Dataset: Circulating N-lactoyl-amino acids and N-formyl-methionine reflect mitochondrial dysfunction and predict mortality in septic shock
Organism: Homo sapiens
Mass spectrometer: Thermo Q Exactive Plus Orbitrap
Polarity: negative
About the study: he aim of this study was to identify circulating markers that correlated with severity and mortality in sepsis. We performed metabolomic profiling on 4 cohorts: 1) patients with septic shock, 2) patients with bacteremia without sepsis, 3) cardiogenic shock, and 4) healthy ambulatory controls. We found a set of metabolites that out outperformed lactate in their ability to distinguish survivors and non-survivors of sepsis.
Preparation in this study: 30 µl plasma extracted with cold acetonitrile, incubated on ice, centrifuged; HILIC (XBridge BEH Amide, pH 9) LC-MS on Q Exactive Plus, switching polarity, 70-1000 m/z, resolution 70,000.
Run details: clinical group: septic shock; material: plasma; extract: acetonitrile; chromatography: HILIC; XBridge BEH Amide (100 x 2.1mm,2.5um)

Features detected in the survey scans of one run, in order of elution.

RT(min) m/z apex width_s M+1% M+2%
2.58 154.947 7.8e4 8 - -
2.58 108.022 7.6e4 8 - -
2.60 72.156 8.8e5 12 - -
2.60 289.104 8.4e5 11 - -
2.60 572.326 7.3e5 13 36 -
2.60 269.151 5.6e5 29 - -
2.60 636.300 5.5e5 15 - -
2.60 389.091 5.2e5 15 19 -
2.60 344.157 4.8e5 11 38 -
2.60 128.573 4.7e5 13 - -
2.60 103.004 4.5e5 31 - -
2.60 92.035 3.1e5 93 - -
2.60 280.622 2.5e5 8 - -
2.60 342.141 2.3e5 12 - -
2.60 279.614 2.2e5 11 - -
2.60 94.338 2.0e5 11 - -
2.60 88.004 1.8e5 9 - -
2.60 96.960 1.7e5 12 - -
2.60 128.824 1.5e5 9 - -
2.60 143.035 1.4e5 19 - -
2.60 280.115 1.4e5 9 - -
2.60 285.968 1.2e5 12 - -
2.60 317.124 1.2e5 11 - -
2.60 79.956 1.1e5 15 - -
2.60 95.980 1.1e5 12 - -
2.60 329.143 9.7e4 6 - -
2.60 483.297 8.6e4 13 - -
2.60 985.578 8.5e4 13 - -
2.60 201.113 8.4e4 14 - -
2.62 515.304 7.3e5 13 - -
2.62 253.108 4.5e5 9 - -
2.62 265.144 2.8e5 13 - -
2.62 166.051 1.8e5 7 - -
2.62 158.950 1.6e5 9 - -
2.62 176.984 1.2e5 14 - -
2.62 423.698 1.1e5 13 - -
2.62 267.091 1.0e5 44 - -
2.62 271.128 9.5e4 6 - -
2.62 94.432 8.6e4 8 - -
2.62 507.978 8.5e4 11 - -
2.62 199.007 8.3e4 8 - -
2.64 170.997 8.8e5 13 - -
2.64 514.778 3.6e5 9 - -
2.64 209.045 2.9e5 13 - -
2.64 288.565 2.8e5 11 - -
2.64 288.589 2.5e5 11 - -
2.64 390.141 2.4e5 8 - -
2.64 92.023 2.4e5 7 - -
2.64 368.598 2.4e5 12 42 -
2.64 454.711 2.4e5 9 76 -
2.64 296.110 2.4e5 11 - -
2.64 288.670 2.2e5 11 - -
2.64 514.155 1.8e5 12 - -
2.64 514.211 1.7e5 6 - -
2.64 180.034 1.7e5 12 - -
2.64 165.092 1.6e5 18 - -
2.64 85.030 1.4e5 12 - -
2.64 202.109 1.4e5 23 - -
2.64 343.149 1.4e5 14 - -
2.64 175.025 1.2e5 24 - -
2.64 439.164 1.1e5 13 - -
2.64 323.019 1.1e5 15 - -
2.64 199.098 9.7e4 11 - -
2.66 963.598 3.6e5 15 69 -
2.66 197.068 2.3e5 12 - -
2.66 298.117 2.1e5 14 - -
2.66 93.010 1.8e5 133 - -
2.66 112.004 1.5e5 7 - -
2.66 140.986 1.1e5 14 - -
2.66 689.321 8.1e4 6 - -
2.68 86.025 1.7e5 42 - -
2.68 117.929 1.2e5 21 - -
2.68 157.051 1.0e5 18 - -
2.70 210.044 4.4e5 9 - -
2.70 71.050 2.7e5 26 - -
2.70 96.970 2.6e5 7 - -
2.70 623.304 1.6e5 9 - -
2.70 627.292 1.3e5 13 - -
2.70 74.025 1.0e5 15 - -
2.70 500.295 6.5e4 5 - -
2.70 126.019 4.1e4 6 - -
2.70 245.093 4.0e4 16 - -
2.72 143.108 5.7e5 9 - -
2.72 117.099 1.1e5 7 - -
2.74 85.030 1.2e5 38 - -
2.74 614.209 1.1e5 13 - -
2.74 258.992 6.5e4 10 - -
2.74 183.060 6.0e4 11 - -
2.76 117.051 3.5e5 7 - -
2.76 213.017 1.6e5 7 - -
2.76 624.282 1.3e5 20 - -
2.76 90.023 1.1e5 13 - -
2.76 219.037 7.9e4 8 - -
2.76 448.340 7.6e4 22 - -
2.76 87.013 6.0e4 17 - -
2.76 448.333 5.8e4 22 - -
2.76 122.025 5.2e4 22 - -
2.76 102.038 5.0e4 27 - -
2.76 203.042 4.2e4 7 - -
2.76 215.990 3.8e4 12 - -
2.76 165.078 3.2e4 11 - -
2.76 317.124 2.8e4 6 - -
2.78 134.895 6.1e5 35 - -
2.78 73.030 5.4e5 7 - -
2.78 113.024 3.1e5 21 - -
2.78 511.302 2.9e5 23 - -
2.78 484.284 2.8e5 11 23 31
2.78 257.078 2.5e5 12 - -
2.78 126.031 2.2e5 8 - -
2.78 227.087 2.1e5 15 - -
2.78 221.067 1.2e5 17 - -
2.78 90.016 1.0e5 16 - -
2.78 633.351 1.0e5 12 - -
2.78 295.052 8.0e4 10 - -
2.78 250.109 7.4e4 23 - -
2.78 349.242 7.1e4 14 - -
2.78 125.035 7.1e4 12 - -
2.78 448.275 6.3e4 23 - -
2.78 247.032 5.9e4 22 - -
2.78 221.999 5.4e4 20 - -
2.78 367.153 4.9e4 16 - -
2.78 141.044 3.9e4 23 - -
2.78 143.054 3.0e4 19 - -
2.80 131.071 8.2e5 5 - -
2.80 293.055 2.2e5 10 - -
2.80 131.035 1.8e5 38 - -
2.80 270.154 8.5e4 27 - -
2.80 320.074 6.4e4 6 - -
2.80 199.038 6.2e4 8 - -
2.80 86.970 5.9e4 28 - -
2.80 156.012 5.7e4 50 - -
2.80 202.036 5.0e4 13 - -
2.80 210.088 4.6e4 10 - -
2.82 110.036 3.7e5 30 - -
2.82 166.027 9.0e4 20 - -
2.82 191.108 6.3e4 29 - -
2.82 117.064 5.8e4 12 - -
2.82 625.285 4.5e4 18 - -
2.82 104.026 3.7e4 21 - -
2.82 135.020 3.5e4 22 - -
2.84 117.051 3.9e5 5 - -
2.84 169.012 2.6e5 24 - -
2.84 255.822 1.5e5 17 - -
2.84 227.054 1.5e5 18 - -
2.84 130.011 5.3e4 24 - -
2.84 196.048 5.3e4 10 - -
2.84 132.900 5.2e4 20 - -
2.84 394.172 5.0e4 17 - -
2.84 87.020 5.0e4 47 - -
2.84 255.082 4.4e4 10 - -
2.84 199.805 4.3e4 13 - -
2.84 283.962 4.2e4 16 - -
2.84 151.996 4.0e4 16 - -
2.84 138.020 3.7e4 25 - -
2.84 155.108 3.7e4 8 - -
2.84 348.104 3.2e4 7 - -
2.84 158.912 3.1e4 21 - -
2.84 116.368 3.1e4 14 - -
2.86 143.108 6.4e5 8 11 -
2.86 200.017 3.3e5 17 - -
2.86 159.077 2.2e5 11 - -
2.86 199.059 1.7e5 19 - -
2.86 257.819 1.5e5 16 - -
2.86 163.061 9.0e4 11 - -
2.86 117.069 8.4e4 13 - -
2.86 195.811 7.5e4 13 - -
2.86 235.119 7.0e4 17 - -
2.86 281.124 5.8e4 10 - -
2.86 259.816 5.5e4 12 - -
2.86 119.068 5.4e4 20 - -
2.86 195.054 4.9e4 10 - -
2.86 223.082 4.5e4 10 - -
2.86 245.231 4.5e4 11 - -
2.86 123.056 4.1e4 28 - -
2.86 251.077 3.8e4 8 - -
2.86 212.981 3.8e4 14 - -
2.86 428.070 3.4e4 18 - -
2.88 172.022 1.6e5 24 - -
2.88 141.050 1.5e5 27 - -
2.88 203.027 1.2e5 18 - -
2.88 265.075 8.4e4 30 - -
2.88 284.195 4.7e4 13 - -
2.88 114.936 4.3e4 6 - -
2.88 155.071 4.3e4 23 - -
2.88 218.989 4.0e4 19 - -
2.88 147.977 3.3e4 8 - -
2.88 90.029 3.2e4 7 - -
2.88 514.683 3.2e4 7 - -
2.88 102.020 3.2e4 24 - -
2.88 130.041 3.0e4 24 - -
2.90 197.007 2.6e5 19 - -
2.90 126.031 2.4e5 23 - -
2.90 97.041 2.2e5 113 - -
2.90 84.009 2.0e5 31 - -
2.90 135.056 2.0e5 30 - -
2.90 90.022 1.1e5 16 - -
2.90 230.064 9.2e4 16 - -
2.90 185.040 9.1e4 29 - -
2.90 122.037 7.1e4 17 - -
2.90 227.202 5.0e4 31 - -
